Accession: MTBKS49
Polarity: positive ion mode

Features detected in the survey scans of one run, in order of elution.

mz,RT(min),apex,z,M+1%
840.486,17.81,8.4e1,-,-
365.787,17.81,5.7e1,-,-
274.897,17.82,1.8e2,-,-
100.960,17.82,1.7e2,-,-
185.986,17.82,1.3e2,-,-
967.516,17.82,1.3e2,-,-
135.972,17.82,1.2e2,-,-
119.961,17.82,1.2e2,-,-
652.631,17.82,9.2e1,-,-
488.260,17.82,8.5e1,-,-
486.238,17.82,8.3e1,-,-
590.672,17.82,8.2e1,-,-
102.507,17.82,7.4e1,-,-
144.981,17.83,1.9e2,-,-
267.892,17.83,1.5e2,-,-
313.899,17.83,1.3e2,-,-
273.889,17.83,1.2e2,-,-
248.861,17.83,1.0e2,-,-
156.987,17.83,9.2e1,-,-
275.892,17.83,8.1e1,-,-
488.754,17.83,5.6e1,-,-
223.985,17.84,1.7e2,1,25
111.521,17.84,1.3e2,-,-
105.959,17.84,7.1e1,-,-
266.888,17.84,6.6e1,-,-
297.869,17.84,4.9e1,-,-
147.944,17.84,1.5e2,-,-
155.970,17.84,1.1e2,-,-
243.883,17.84,4.8e1,-,-
178.990,17.85,1.8e2,-,-
108.962,17.85,1.6e2,-,-
153.960,17.85,1.1e2,-,-
195.994,17.85,9.2e1,-,-
109.968,17.85,8.2e1,-,-
496.241,17.86,1.4e2,-,-
149.989,17.87,1.2e2,-,-
126.969,17.87,1.2e2,-,-
124.960,17.87,9.1e1,-,-
135.926,17.88,2.0e2,-,-
176.952,17.88,1.6e2,-,-
